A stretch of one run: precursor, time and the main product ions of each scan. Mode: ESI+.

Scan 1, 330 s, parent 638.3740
100.1122: 63
210.1487: 219
211.1511: 90
223.0573: 178
224.0613: 267
225.0640: 138
226.0729: 92
265.1052: 63
283.1158: 152
352.1623: 117
365.1565: 138
383.1660: 208
479.2553: 68
492.2566: 62
634.3933: 779
635.3991: 999
636.3987: 319
638.3680: 371

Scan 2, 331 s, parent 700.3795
156.1373: 113
210.1501: 149
223.0548: 291
224.0547: 104
232.1308: 62
249.1677: 57
310.1718: 60
350.1589: 455
377.2402: 90
406.2131: 60
450.2433: 78
477.2561: 138
492.2592: 58
632.3891: 999
633.3886: 362
634.4001: 151
681.3725: 57
698.3828: 71

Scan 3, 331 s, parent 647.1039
156.1389: 605
157.1412: 179
168.0991: 215
182.1571: 195
183.0683: 195
210.1517: 999
211.1531: 203
223.0557: 374
239.0495: 187
241.0667: 677
302.2535: 183
313.1880: 179
350.1568: 593
368.1720: 370
477.2612: 490
484.7940: 183
611.1252: 259
647.1084: 235

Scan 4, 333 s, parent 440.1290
135.0835: 82
142.0720: 89
156.1073: 91
159.0806: 82
183.0727: 84
252.0598: 86
257.1505: 84
310.1614: 96
332.3223: 96
371.1599: 82
373.9006: 93
376.8312: 98
390.1330: 105
406.1648: 108
407.1679: 87
420.1575: 91
438.2969: 124
440.1245: 999

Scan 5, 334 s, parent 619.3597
197.1372: 25
210.1478: 324
211.1509: 128
212.1550: 25
219.1269: 26
223.0565: 30
232.1228: 26
265.0968: 31
268.2177: 24
309.0735: 28
365.1547: 208
458.5331: 25
492.2543: 42
505.2892: 28
550.3873: 42
617.0837: 35
617.3478: 24
619.3578: 999

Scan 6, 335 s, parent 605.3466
100.1167: 27
155.0708: 136
156.1372: 51
158.9627: 34
183.0635: 104
220.9514: 39
273.9754: 32
282.1729: 42
293.1500: 27
301.2518: 34
310.1644: 999
322.1804: 37
362.8576: 26
365.1549: 38
400.6762: 30
430.2125: 32
454.1411: 32
469.3101: 28

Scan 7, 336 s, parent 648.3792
210.1465: 241
211.1609: 119
223.0569: 92
224.1676: 179
241.0644: 255
324.1562: 88
324.1813: 90
350.1620: 93
351.1949: 88
368.1653: 210
394.1848: 247
395.1870: 214
420.8486: 93
454.1082: 203
477.2648: 125
620.3127: 97
646.4187: 206
648.3738: 999

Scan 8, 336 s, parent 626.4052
147.1221: 105
156.1386: 163
157.1665: 131
174.0842: 115
195.1307: 111
210.1495: 999
223.0560: 256
224.1714: 159
228.1634: 115
300.1815: 123
310.1678: 242
311.1676: 127
323.6862: 115
324.1885: 135
328.1714: 213
376.1797: 127
533.8714: 119
623.3559: 139

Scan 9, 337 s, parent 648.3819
141.0179: 89
157.1388: 81
210.1471: 235
223.0534: 184
232.1369: 118
239.0589: 84
241.0702: 110
246.1485: 139
252.0856: 95
294.1295: 95
310.1735: 83
350.1555: 96
394.1835: 359
611.1389: 83
613.1155: 86
646.0477: 104
646.4023: 354
648.3781: 999

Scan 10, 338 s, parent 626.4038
100.1108: 45
146.1218: 46
153.0886: 49
155.0749: 67
166.0883: 53
184.0384: 50
196.1318: 57
197.1206: 46
210.0804: 45
210.1488: 999
211.1485: 226
212.1512: 79
223.0632: 61
310.1648: 136
328.1694: 113
328.8959: 50
365.0983: 57
590.2636: 46

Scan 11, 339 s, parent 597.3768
100.1146: 102
166.0848: 98
172.0051: 135
187.0419: 109
195.9734: 118
196.1016: 102
196.1331: 506
198.0588: 127
210.1485: 999
211.1544: 149
255.1501: 98
315.1597: 111
371.0428: 107
387.2453: 133
401.2662: 202
437.1629: 111
583.3680: 206
595.0983: 282

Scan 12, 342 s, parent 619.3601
100.1137: 102
210.1484: 746
211.1498: 341
223.0527: 105
232.1273: 73
260.1278: 73
265.1034: 120
365.1578: 690
366.1609: 298
376.1713: 75
378.1837: 67
381.2379: 112
492.2607: 102
493.2584: 71
616.3539: 99
617.0712: 68
617.3627: 104
619.3574: 999

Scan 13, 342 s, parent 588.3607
100.1132: 67
133.0626: 143
135.0490: 66
154.0083: 68
161.0623: 215
170.0504: 61
172.0077: 83
189.0554: 572
190.0556: 140
198.0549: 58
289.1087: 228
334.1597: 90
403.2501: 60
416.2072: 999
417.2086: 220
524.7354: 71
531.0826: 74
588.3569: 258

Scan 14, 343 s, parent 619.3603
182.1531: 109
210.1504: 459
211.1526: 184
232.1350: 69
265.1132: 98
291.0887: 71
364.9764: 68
365.1570: 587
366.1559: 77
377.2568: 77
381.2253: 70
492.2545: 82
493.2635: 64
562.2816: 65
616.3602: 174
617.0679: 107
617.3522: 76
619.3552: 999

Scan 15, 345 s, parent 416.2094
133.0653: 168
133.1062: 66
134.0701: 95
161.0598: 177
189.0550: 999
189.0946: 80
190.0598: 87
210.1581: 58
289.1076: 436
290.1040: 82
310.1592: 59
346.1975: 57
358.2433: 68
362.1188: 68
369.7064: 59
376.7080: 58
414.3889: 63
416.2105: 757

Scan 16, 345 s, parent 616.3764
100.1123: 63
166.0887: 51
182.1573: 32
210.1491: 999
211.1522: 176
212.1498: 63
236.1276: 40
239.0564: 31
260.1269: 64
365.1567: 148
366.1547: 34
384.2848: 39
385.3013: 29
406.2612: 34
492.2519: 32
612.3350: 75
613.3340: 210
616.3675: 75

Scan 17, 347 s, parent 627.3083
173.0875: 117
182.1545: 130
183.0326: 147
183.0568: 150
210.1493: 999
211.1548: 277
218.1176: 122
223.0559: 859
224.0599: 140
282.1697: 120
310.1620: 140
324.1877: 189
325.1761: 179
350.1559: 752
355.2498: 150
477.2575: 179
617.8405: 130
627.2993: 431

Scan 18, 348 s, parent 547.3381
100.1115: 123
155.1069: 45
182.1545: 107
210.1473: 108
266.0415: 43
278.8893: 45
282.1027: 43
376.1506: 49
384.2900: 68
385.3168: 39
405.2723: 173
410.2947: 49
419.1834: 39
442.5228: 38
488.8340: 43
506.7913: 38
545.8286: 38
547.3336: 999

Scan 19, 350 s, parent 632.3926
100.1120: 13
156.1382: 15
182.1547: 12
210.1481: 76
211.1520: 24
223.0584: 200
224.0620: 27
224.1637: 16
232.1294: 22
250.1386: 9
350.1573: 142
351.1594: 34
355.2586: 8
377.2405: 8
477.2566: 31
478.2612: 14
532.3713: 10
632.3891: 999

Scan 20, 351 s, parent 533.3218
100.1147: 83
112.1120: 107
183.1484: 85
210.1466: 216
211.1675: 85
244.8915: 83
251.0880: 100
298.0262: 85
319.1796: 89
323.2389: 79
333.6956: 87
390.6801: 102
405.2875: 98
407.2809: 85
512.2500: 79
529.7167: 85
530.2482: 79
533.3198: 999

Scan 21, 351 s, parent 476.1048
107.9699: 63
121.0304: 54
166.0274: 95
210.1437: 54
220.0369: 52
224.9097: 54
234.0573: 115
306.8661: 60
360.8625: 54
412.0871: 63
432.6517: 60
434.1599: 56
437.2258: 73
440.1296: 999
441.1262: 230
442.1222: 185
443.1272: 82
476.1085: 328

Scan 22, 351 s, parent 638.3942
209.9413: 526
210.1482: 730
222.1216: 327
275.1330: 315
279.1687: 280
283.1128: 374
351.1655: 286
365.1530: 999
366.1826: 274
368.1620: 292
383.1672: 876
395.2409: 321
492.2626: 467
634.4070: 368
635.3438: 526
635.4038: 619
636.3408: 561
636.3837: 380

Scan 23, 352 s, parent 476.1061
147.1218: 23
234.0570: 71
307.1380: 21
308.1014: 24
404.1465: 54
412.1092: 22
412.6808: 22
440.1264: 999
441.1322: 237
442.1247: 463
443.1245: 102
476.1038: 420

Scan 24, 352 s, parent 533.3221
100.1146: 147
172.1309: 53
174.1521: 62
182.1531: 201
184.8654: 54
185.1415: 62
186.1286: 88
209.2041: 62
210.1487: 114
242.2140: 56
251.0922: 72
275.1362: 61
319.1617: 53
325.1899: 66
384.0091: 56
405.2686: 80
406.2783: 87
533.3185: 999

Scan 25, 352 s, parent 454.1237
115.9716: 105
125.0638: 81
165.9358: 79
166.0328: 607
167.0367: 147
168.0293: 162
184.0435: 594
185.0477: 157
186.0404: 85
189.0645: 81
212.0735: 999
213.0772: 366
214.0677: 102
230.0832: 131
331.0539: 112
374.8868: 88
397.2930: 83
454.1263: 138

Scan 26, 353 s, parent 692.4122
168.0978: 67
210.1474: 201
236.0898: 58
250.1419: 60
260.1245: 111
268.1511: 63
377.2507: 62
378.1888: 111
392.2081: 54
395.2401: 56
410.1835: 56
490.2861: 81
505.2920: 69
632.3878: 999
633.3915: 332
634.3976: 130
648.3560: 95
692.4066: 425

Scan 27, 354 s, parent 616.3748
164.1433: 39
168.1041: 40
196.1316: 58
210.1486: 999
211.1520: 196
212.1565: 42
223.0545: 78
225.1123: 38
232.1288: 49
247.1138: 41
266.1094: 46
365.1558: 285
366.1613: 62
370.2649: 39
492.2570: 67
493.2452: 60
520.3534: 40
613.3271: 75

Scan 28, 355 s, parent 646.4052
170.0891: 107
200.1637: 204
210.1478: 298
224.1601: 418
227.1176: 137
237.0727: 375
239.0535: 159
246.1364: 146
247.1545: 111
248.1286: 107
307.1621: 101
331.1369: 101
364.1709: 257
377.2441: 161
378.2039: 109
392.1640: 184
393.1936: 105
646.4028: 999

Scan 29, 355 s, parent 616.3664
182.1574: 125
191.0728: 59
210.1486: 999
211.1509: 229
225.1125: 70
232.1315: 80
265.1026: 108
365.1540: 724
366.1554: 60
483.0684: 55
484.0531: 61
486.8640: 58
492.2501: 67
493.2615: 100
505.2933: 66
612.3292: 66
613.3323: 61
613.3754: 94

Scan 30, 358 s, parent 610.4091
155.0712: 61
156.1396: 91
157.1387: 53
182.1525: 99
195.1247: 44
210.1493: 999
211.1526: 150
212.1553: 47
283.1700: 52
310.1650: 756
311.1711: 102
323.1988: 99
324.1984: 66
399.2488: 54
401.2599: 46
450.3007: 60
592.3992: 87
610.4019: 69

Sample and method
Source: Cyanobacteria
Acquired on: maXis
Preparation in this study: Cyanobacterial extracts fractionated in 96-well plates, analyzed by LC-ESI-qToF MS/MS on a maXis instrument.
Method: LC-ESI-qToF MS/MS, maXis
Dataset: Cyanobacteria
